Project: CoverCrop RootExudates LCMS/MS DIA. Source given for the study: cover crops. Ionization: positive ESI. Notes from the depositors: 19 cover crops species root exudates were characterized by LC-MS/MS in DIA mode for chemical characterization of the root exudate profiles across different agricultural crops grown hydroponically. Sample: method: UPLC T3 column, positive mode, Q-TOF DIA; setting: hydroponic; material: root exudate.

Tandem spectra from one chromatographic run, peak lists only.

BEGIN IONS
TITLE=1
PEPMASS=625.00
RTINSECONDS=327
494.2700 49
441.3720 33
424.3658 23
423.3624 86
367.2090 100
353.0717 63
271.0611 61
240.1747 68
238.1593 90
230.1907 52
228.1738 54
226.1592 64
223.1356 47
222.1281 48
184.0738 22
115.0543 24
105.0704 25
91.0547 36
END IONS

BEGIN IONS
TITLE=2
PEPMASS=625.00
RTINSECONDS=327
441.3725 28
423.3628 66
367.2094 100
353.0718 47
321.1123 23
292.2277 20
271.0608 74
240.1753 89
238.1597 68
230.1910 36
228.1746 40
226.1595 42
223.1353 42
222.1286 50
123.0811 21
115.0542 22
105.0702 22
91.0545 32
END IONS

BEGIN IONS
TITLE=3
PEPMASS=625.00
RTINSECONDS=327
423.3623 43
368.2130 18
367.2094 100
353.0717 27
321.1130 23
292.2274 26
271.0607 91
240.1751 85
238.1597 54
230.1911 25
228.1745 35
226.1593 34
223.1353 28
222.1279 38
123.0806 20
115.0546 20
105.0704 20
91.0544 30
END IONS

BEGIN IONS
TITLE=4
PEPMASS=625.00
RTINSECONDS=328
423.3619 26
369.0974 18
368.2137 18
367.2093 92
292.2270 27
271.0608 100
240.1750 70
238.1593 47
230.1907 22
228.1743 35
226.1594 34
223.1352 17
222.1281 28
215.0694 16
210.1288 16
115.0539 16
105.0700 17
91.0543 24
END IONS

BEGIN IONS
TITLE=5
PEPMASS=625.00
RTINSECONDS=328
564.3634 18
423.3624 17
410.2509 19
375.2353 16
369.0974 29
368.2122 18
367.2091 100
292.2278 18
271.0606 93
240.1749 53
238.1593 47
230.1901 20
228.1743 38
226.1593 39
222.1282 20
210.1296 19
105.0704 16
91.0547 23
END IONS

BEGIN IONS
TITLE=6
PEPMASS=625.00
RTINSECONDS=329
577.3936 14
564.3625 31
451.2783 17
410.2516 17
375.2350 17
369.0973 28
368.2129 19
367.2093 100
271.0609 58
240.1753 42
238.1595 43
230.1906 19
228.1743 35
226.1593 41
210.1297 21
115.0546 13
105.0707 15
91.0545 20
END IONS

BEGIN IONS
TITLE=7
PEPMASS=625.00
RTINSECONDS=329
577.3937 13
564.3621 39
549.2878 14
451.2772 29
375.2356 16
369.0969 21
368.2126 20
367.2091 100
349.1989 14
271.0610 31
240.1753 32
238.1594 36
230.1908 19
228.1735 29
226.1594 46
210.1296 18
114.0917 14
91.0544 17
END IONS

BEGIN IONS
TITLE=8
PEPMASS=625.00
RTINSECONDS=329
564.3622 40
549.2881 19
486.3577 23
451.2778 45
375.2357 19
368.2137 19
367.2095 100
349.1991 20
271.0611 17
242.1903 15
240.1756 27
238.1593 36
230.1906 27
228.1729 28
226.1597 55
114.0922 17
105.0704 16
91.0545 20
END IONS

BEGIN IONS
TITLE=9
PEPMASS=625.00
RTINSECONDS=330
564.3629 34
486.3586 54
479.1536 21
451.2782 57
375.2358 27
368.2135 19
367.2097 100
349.1986 36
242.1912 26
240.1752 26
238.1599 42
230.1905 40
228.1734 38
226.1592 71
161.0602 21
114.0918 20
105.0704 23
91.0548 28
END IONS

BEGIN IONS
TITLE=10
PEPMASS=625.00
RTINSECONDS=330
516.2823 41
486.3580 57
479.1544 33
451.2782 50
375.2355 34
367.2098 100
349.1989 46
310.2390 30
289.0952 28
242.1907 37
238.1594 47
230.1906 50
228.1731 46
226.1594 97
184.0744 28
161.0598 34
105.0704 31
91.0545 38
END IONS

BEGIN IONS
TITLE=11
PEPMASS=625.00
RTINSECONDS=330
516.7836 30
516.2821 70
486.3583 37
479.1528 39
375.2348 30
367.2084 87
349.1980 33
310.2379 32
289.0953 39
242.1900 32
238.1591 44
230.1908 50
228.1734 40
226.1591 100
211.1367 28
161.0601 37
105.0699 27
91.0547 36
END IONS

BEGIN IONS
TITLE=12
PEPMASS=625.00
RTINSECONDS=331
516.7842 45
516.2827 100
479.1533 43
375.2346 19
367.2091 48
363.1437 26
289.0954 25
271.0614 21
242.1909 23
240.1747 21
238.1596 31
230.1904 35
228.1736 25
226.1595 68
184.0743 21
161.0603 23
105.0702 21
91.0541 24
END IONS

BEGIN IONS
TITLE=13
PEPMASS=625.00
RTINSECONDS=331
516.7842 41
516.2825 100
479.1534 63
431.2253 31
375.2351 25
367.2092 50
363.1434 33
352.2102 26
271.0604 29
242.1910 32
240.1751 29
238.1602 40
230.1905 39
228.1729 29
226.1593 68
114.0923 25
105.0704 27
91.0545 35
END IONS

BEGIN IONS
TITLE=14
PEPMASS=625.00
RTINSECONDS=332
516.2823 78
479.1528 95
431.2248 94
423.3611 68
375.2346 36
367.2093 100
363.1440 53
352.2103 36
265.1073 43
242.1908 41
240.1758 44
238.1600 53
230.1904 61
228.1731 44
226.1591 81
207.0664 36
105.0702 37
91.0545 51
END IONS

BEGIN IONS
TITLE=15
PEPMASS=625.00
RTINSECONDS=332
581.3835 30
564.3608 38
479.1532 48
437.3405 22
431.2249 74
423.3616 55
367.2093 100
363.1423 25
265.1080 24
242.1909 24
240.1746 21
238.1597 25
230.1906 33
228.1736 21
226.1594 36
184.0740 21
126.1284 32
91.0547 34
END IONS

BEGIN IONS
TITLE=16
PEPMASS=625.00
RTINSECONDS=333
599.3929 14
581.3832 20
564.3618 39
479.1532 21
437.3406 14
431.2254 42
423.3613 36
368.2132 20
367.2090 100
287.0552 21
269.0454 14
242.1908 14
238.1591 15
230.1905 19
228.1738 21
226.1591 20
126.1279 22
91.0542 18
END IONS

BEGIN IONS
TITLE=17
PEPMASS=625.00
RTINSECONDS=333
599.3942 11
581.3828 13
564.3619 32
479.1532 12
431.2254 18
423.3623 27
368.2136 19
367.2090 100
351.2139 11
291.1963 10
287.0552 28
238.1594 10
230.1902 11
228.1743 23
226.1592 13
199.1358 16
126.1282 12
91.0544 12
END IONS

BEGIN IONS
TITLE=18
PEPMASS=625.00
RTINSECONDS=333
565.3638 8
564.3615 27
479.1535 8
431.2249 8
423.3617 19
368.2127 19
367.2087 100
351.2146 11
291.1970 8
287.0550 39
242.1900 8
238.1597 9
230.1908 9
228.1743 24
226.1590 14
199.1360 18
151.0394 9
91.0544 10
END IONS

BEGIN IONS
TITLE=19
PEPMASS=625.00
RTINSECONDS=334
564.3626 27
479.1544 11
423.3622 15
368.2129 19
367.2092 100
351.2163 11
291.1982 9
288.0594 9
287.0558 61
252.1750 8
242.1907 9
238.1590 10
230.1907 10
228.1747 24
226.1596 17
199.1361 17
151.0398 18
91.0543 9
END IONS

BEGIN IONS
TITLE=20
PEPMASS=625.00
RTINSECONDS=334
564.3624 35
479.1534 18
423.3622 13
368.2127 20
367.2092 100
351.2148 12
290.2119 13
288.0586 15
287.0556 97
252.1746 12
238.1597 15
230.1900 12
228.1739 26
226.1592 21
199.1365 15
151.0397 40
123.0441 17
91.0542 13
END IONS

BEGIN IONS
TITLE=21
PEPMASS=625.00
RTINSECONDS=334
564.3621 30
479.1528 24
368.2123 14
367.2089 72
351.2158 13
288.0592 16
287.0557 100
252.1744 14
242.1899 12
238.1589 17
230.1905 14
228.1738 24
226.1590 19
179.0342 14
151.0395 68
137.0602 18
123.0444 29
91.0542 14
END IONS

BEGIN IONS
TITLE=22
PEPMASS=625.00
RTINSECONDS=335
564.3613 17
538.2946 12
479.1532 24
367.2086 39
287.0553 69
252.1745 13
242.1909 12
240.1751 22
238.1598 19
230.1908 12
228.1742 28
226.1588 14
184.0742 12
179.0344 21
151.0394 100
137.0598 25
123.0443 38
91.0544 15
END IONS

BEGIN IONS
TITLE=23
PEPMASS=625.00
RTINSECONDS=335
538.2948 23
479.1531 22
367.2089 24
287.0557 38
265.1076 12
240.1752 38
238.1595 19
230.1899 12
228.1745 35
226.1596 11
207.0661 12
179.0343 21
151.0393 100
137.0600 26
123.0444 40
107.0494 12
105.0699 12
91.0545 16
END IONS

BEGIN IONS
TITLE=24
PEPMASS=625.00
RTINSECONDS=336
538.7969 24
538.2946 51
479.1536 30
367.2086 27
287.0557 26
265.1064 16
240.1749 75
238.1591 33
228.1742 55
226.1593 19
223.1344 18
222.1280 19
213.1508 17
179.0342 21
151.0394 100
137.0598 24
123.0441 38
91.0548 22
END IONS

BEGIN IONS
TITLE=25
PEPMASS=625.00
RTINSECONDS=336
564.3626 27
538.7979 28
538.2949 57
479.1523 32
367.2083 32
265.1071 18
241.1785 20
240.1747 100
238.1592 47
228.1744 59
226.1589 25
223.1351 20
222.1280 19
213.1515 22
151.0395 61
123.0445 23
105.0703 19
91.0543 25
END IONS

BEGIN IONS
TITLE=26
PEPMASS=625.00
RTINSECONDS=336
581.3831 37
564.3618 33
538.7973 16
538.2953 34
505.3705 16
479.1529 35
437.3412 24
423.3619 15
367.2090 32
265.1077 22
241.1786 19
240.1751 100
238.1594 67
228.1745 44
226.1590 23
213.1524 16
151.0395 22
91.0543 19
END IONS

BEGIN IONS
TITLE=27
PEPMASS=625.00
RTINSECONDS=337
599.3925 18
582.3862 35
581.3827 93
564.3616 33
538.2948 18
505.3716 21
479.1525 46
437.3402 58
423.3612 28
367.2086 29
265.1070 30
241.1783 20
240.1749 100
238.1592 92
228.1740 34
226.1589 25
207.0659 19
145.0501 21
END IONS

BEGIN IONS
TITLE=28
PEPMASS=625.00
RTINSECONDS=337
599.3933 20
582.3860 36
581.3834 100
564.3610 12
479.1526 36
438.3447 19
437.3411 64
423.3619 19
367.2088 10
265.1073 22
240.1750 48
238.1594 48
228.1739 12
226.1595 15
210.1283 11
207.0659 13
191.1793 12
145.0504 18
END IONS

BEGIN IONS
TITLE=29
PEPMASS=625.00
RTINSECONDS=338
599.3939 18
583.3894 8
582.3865 38
581.3828 100
480.1559 7
479.1521 35
438.3437 20
437.3407 66
423.3607 12
265.1072 21
240.1747 31
238.1592 26
226.1589 11
210.1285 8
207.0653 11
191.1791 13
149.0233 8
145.0497 16
END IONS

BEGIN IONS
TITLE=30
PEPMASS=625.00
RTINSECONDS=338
599.3938 18
582.3871 38
581.3832 100
479.1524 38
441.1272 9
438.3444 19
437.3411 66
423.3620 11
351.2135 8
265.1076 23
240.1750 28
238.1594 18
226.1589 11
210.1290 9
207.0655 11
191.1798 13
149.0241 8
145.0500 16
END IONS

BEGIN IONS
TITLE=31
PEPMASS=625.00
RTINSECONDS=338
599.3939 19
582.3864 38
581.3828 100
564.3614 21
479.1525 47
441.1272 17
438.3441 20
437.3407 66
351.2132 13
265.1073 29
242.1900 11
240.1752 41
238.1587 17
226.1583 17
210.1281 12
207.0658 15
191.1792 13
145.0504 16
END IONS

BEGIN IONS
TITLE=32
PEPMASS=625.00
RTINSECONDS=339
582.3861 37
581.3828 100
564.3608 60
479.1526 75
441.1273 30
438.3443 20
437.3406 65
367.2075 24
351.2136 21
265.1076 49
240.1746 78
238.1586 26
226.1587 35
224.1433 23
210.1293 24
208.1113 20
207.0659 25
91.0541 20
END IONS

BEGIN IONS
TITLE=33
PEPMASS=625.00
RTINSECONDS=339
581.3818 52
565.3643 27
564.3613 94
479.1520 100
437.3406 36
367.2086 36
265.1070 68
242.1905 24
240.1748 94
238.1594 25
226.1588 37
224.1430 28
222.1277 41
210.1290 28
208.1121 60
207.0656 33
149.0235 23
91.0546 26
END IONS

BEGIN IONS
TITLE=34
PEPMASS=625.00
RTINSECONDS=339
565.3635 26
564.3609 90
479.1520 100
386.2146 25
367.2076 32
351.2133 24
265.1073 69
240.1749 89
230.1906 22
228.1733 25
226.1586 28
222.1279 83
210.1295 25
209.1160 24
208.1120 94
207.0656 34
149.0238 24
91.0549 23
END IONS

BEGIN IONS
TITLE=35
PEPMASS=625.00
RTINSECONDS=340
564.3611 56
560.3080 18
479.1520 78
475.2498 16
386.2140 15
367.2084 17
351.2122 24
265.1070 52
240.1747 63
228.1730 19
223.1314 20
222.1278 100
209.1159 22
208.1119 97
207.1038 24
207.0654 26
193.0881 17
149.0239 17
END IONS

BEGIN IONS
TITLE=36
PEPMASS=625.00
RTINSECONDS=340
564.3616 31
560.3080 23
480.1562 14
479.1523 73
475.2510 25
351.2133 19
265.1071 44
240.1748 47
228.1734 16
223.1316 19
222.1279 100
210.1283 15
209.1163 20
208.1121 91
207.1038 24
207.0654 20
193.0884 16
149.0233 16
END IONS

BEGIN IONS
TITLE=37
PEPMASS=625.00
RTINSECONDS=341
564.3610 18
560.8083 17
560.3077 35
480.1557 17
479.1523 79
475.2509 39
351.2134 17
265.1069 49
240.1747 40
228.1735 19
226.1594 20
223.1321 19
222.1277 100
209.1163 18
208.1121 92
207.1037 24
207.0655 25
149.0235 20
END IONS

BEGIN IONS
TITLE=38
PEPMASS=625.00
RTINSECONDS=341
560.3097 38
479.1540 100
475.2521 47
469.1123 23
367.2098 28
351.2151 22
265.1078 58
252.1758 20
240.1752 49
228.1745 36
226.1595 37
222.1284 100
208.1127 98
207.1048 20
207.0661 27
161.0596 27
149.0237 23
91.0547 25
END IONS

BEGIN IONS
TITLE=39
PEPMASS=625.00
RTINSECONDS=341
560.3074 25
479.1526 100
475.2502 43
469.1100 38
367.2088 44
351.2139 30
265.1074 60
252.1742 28
240.1750 49
228.1744 49
226.1589 42
222.1280 64
210.1289 22
208.1121 64
207.0654 31
199.1357 24
161.0600 34
149.0235 29
END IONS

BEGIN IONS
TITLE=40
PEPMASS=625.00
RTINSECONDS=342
479.1521 100
475.2508 27
469.1103 64
367.2085 73
351.2139 44
265.1072 63
252.1752 31
240.1750 63
238.1586 24
237.0752 32
228.1740 62
226.1588 40
222.1279 36
208.1120 39
207.0657 33
199.1360 32
161.0600 28
149.0231 33
END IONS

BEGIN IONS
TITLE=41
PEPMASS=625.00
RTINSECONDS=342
479.1532 100
469.1107 83
367.2096 94
362.1854 23
351.2146 69
265.1071 59
252.1751 27
240.1751 86
238.1597 28
237.0758 46
228.1742 50
226.1592 32
207.0663 31
199.1369 30
193.0498 25
149.0234 32
105.0706 23
91.0545 23
END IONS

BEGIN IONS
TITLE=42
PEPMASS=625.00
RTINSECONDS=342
479.1525 79
469.1104 72
367.2083 84
362.1861 25
351.2141 72
265.1070 50
252.1752 20
241.1786 18
240.1751 100
238.1586 23
237.0763 42
228.1734 29
226.1593 22
210.1294 19
207.0657 25
193.0502 26
149.0238 29
91.0547 18
END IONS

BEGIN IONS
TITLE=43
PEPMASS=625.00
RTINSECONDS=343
479.1526 54
469.1107 40
367.2083 56
362.1862 26
351.2136 53
265.1079 35
252.1752 16
242.1897 15
241.1778 19
240.1751 100
238.1596 18
237.0766 25
228.1741 15
226.1591 16
210.1290 16
207.0658 16
149.0235 17
91.0542 14
END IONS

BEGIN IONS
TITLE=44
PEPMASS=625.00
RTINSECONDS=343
479.1531 44
469.1104 18
367.2083 37
362.1866 25
351.2143 37
276.1033 14
265.1072 29
252.1746 14
244.2063 14
242.1898 15
241.1787 20
240.1752 100
238.1591 16
226.1588 13
210.1289 15
207.0651 14
149.0237 13
91.0544 12
END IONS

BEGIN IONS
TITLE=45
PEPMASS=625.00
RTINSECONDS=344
577.3933 13
479.1530 43
367.2086 28
362.1868 22
351.2146 27
276.1022 22
265.1076 29
252.1751 18
244.2058 17
242.1906 16
241.1788 20
240.1750 100
238.1595 16
226.1591 14
210.1287 17
207.0658 17
149.0238 15
91.0546 12
END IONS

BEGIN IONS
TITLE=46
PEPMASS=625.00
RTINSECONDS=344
577.3930 18
521.1642 17
479.1534 47
367.2089 28
362.1866 17
351.2139 18
276.1024 36
265.1078 32
252.1747 29
244.2064 20
242.1908 15
241.1788 18
240.1753 100
238.1589 15
226.1593 17
210.1292 23
207.0656 19
149.0240 20
END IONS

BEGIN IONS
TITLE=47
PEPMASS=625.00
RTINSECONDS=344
582.3220 18
577.3943 18
521.1647 23
479.1537 46
427.1950 19
367.2095 26
276.1030 39
265.1077 32
256.2060 16
252.1753 46
244.2066 20
241.1789 19
240.1753 100
226.1597 20
210.1286 26
207.0657 24
184.0735 17
149.0237 27
END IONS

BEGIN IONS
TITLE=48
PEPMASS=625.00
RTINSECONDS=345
582.8237 20
582.3212 37
521.1647 22
479.1538 41
461.3082 20
427.1949 21
367.2084 24
276.1030 29
265.1077 28
252.1751 52
244.2063 19
241.1790 19
240.1752 100
228.1731 18
226.1588 22
210.1289 28
207.0658 27
149.0238 35
END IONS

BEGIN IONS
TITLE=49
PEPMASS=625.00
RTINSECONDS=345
582.8241 21
582.3218 40
479.1534 31
461.3077 22
424.2669 19
367.2098 25
265.1069 21
256.2063 21
252.1750 50
244.2065 19
241.1784 20
240.1754 100
229.0479 22
228.1741 22
226.1589 28
210.1288 31
207.0656 24
149.0233 39
END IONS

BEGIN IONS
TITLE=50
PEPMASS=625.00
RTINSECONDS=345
582.3218 30
479.1536 20
435.1258 19
367.2092 36
315.1778 16
265.1071 16
256.2060 16
252.1745 44
244.2059 19
241.1790 20
240.1751 100
229.0478 27
228.1729 19
226.1591 35
210.1284 35
207.0656 25
149.0233 39
138.0914 17
END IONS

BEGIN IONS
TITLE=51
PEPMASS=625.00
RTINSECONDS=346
479.1526 15
435.1263 27
367.2090 54
315.1782 17
256.2060 17
252.1749 40
244.2051 20
241.1781 19
240.1750 100
238.1598 17
229.0479 36
228.1733 16
226.1592 38
224.1433 21
210.1285 40
207.0655 25
149.0235 37
138.0914 19
END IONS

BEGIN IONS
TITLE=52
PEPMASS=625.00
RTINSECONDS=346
435.1268 29
367.2093 71
349.1991 15
315.1784 18
279.2072 15
252.1754 41
244.2063 20
241.1788 19
240.1752 100
238.1600 18
229.0484 44
226.1598 37
225.1506 16
224.1434 22
210.1291 38
207.0662 27
149.0237 33
138.0920 17
END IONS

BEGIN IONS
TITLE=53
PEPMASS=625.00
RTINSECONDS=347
435.1268 40
368.2141 15
367.2094 79
349.1982 17
315.1783 22
279.2064 15
252.1754 43
244.2062 20
241.1786 18
240.1755 100
238.1592 18
229.0481 56
226.1588 30
225.1505 18
224.1435 22
210.1289 33
207.0659 30
149.0237 31
END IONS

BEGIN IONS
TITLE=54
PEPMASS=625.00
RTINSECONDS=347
435.1266 47
367.2094 80
349.1982 20
315.1786 26
252.1752 46
244.2057 25
241.1788 19
240.1753 100
238.1600 22
229.0480 67
228.1730 15
226.1587 26
225.1508 19
224.1441 26
210.1281 26
207.0659 36
149.0235 33
114.0915 15
END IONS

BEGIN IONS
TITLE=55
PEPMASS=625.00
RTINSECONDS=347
519.2765 30
435.1261 51
367.2087 84
349.1975 18
315.1782 31
252.1744 49
244.2056 33
241.1775 19
240.1749 100
238.1598 29
229.0479 73
228.1730 18
226.1581 31
225.1509 20
224.1427 27
210.1287 27
207.0654 38
149.0234 37
END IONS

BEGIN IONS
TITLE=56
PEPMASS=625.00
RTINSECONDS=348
519.2780 69
435.1264 45
367.2087 84
315.1781 32
256.2058 23
252.1751 56
244.2056 49
240.1751 100
238.1592 44
229.0478 64
226.1590 38
224.1432 32
222.1283 27
210.1285 29
208.1117 24
207.0654 38
149.0236 36
91.0545 24
END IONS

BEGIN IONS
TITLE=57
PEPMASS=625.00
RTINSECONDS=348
519.2782 85
513.1369 31
367.2094 64
315.1785 29
252.1750 49
244.2062 70
240.1755 100
238.1598 48
229.0486 38
226.1586 48
224.1434 32
223.1330 26
222.1283 81
210.1290 30
208.1121 27
207.0661 27
149.0234 33
114.0920 25
END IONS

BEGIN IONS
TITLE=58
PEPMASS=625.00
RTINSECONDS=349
519.2771 36
513.1368 26
367.2079 26
365.1940 16
303.2066 24
252.1750 25
244.2060 43
240.1751 66
238.1593 23
226.1584 26
224.1427 15
223.1325 25
222.1280 100
221.1273 22
210.1288 18
207.1042 16
161.0604 20
149.0237 19
END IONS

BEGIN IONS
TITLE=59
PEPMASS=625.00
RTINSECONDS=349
604.3343 13
519.2773 11
513.1373 21
367.2094 12
365.1938 13
303.2069 20
252.1752 15
244.2065 24
240.1754 45
238.1593 11
226.1591 12
223.1320 23
222.1282 100
221.1270 17
210.1286 10
207.1043 15
161.0600 17
149.0235 11
END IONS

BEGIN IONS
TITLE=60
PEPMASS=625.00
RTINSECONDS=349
616.2392 11
604.3345 14
598.2277 13
513.1370 25
365.1932 13
365.1214 13
303.2068 17
252.1751 14
244.2062 18
240.1751 38
223.1326 22
222.1280 100
221.1268 15
210.1286 9
207.1045 15
161.0600 20
149.0238 11
135.0807 13
END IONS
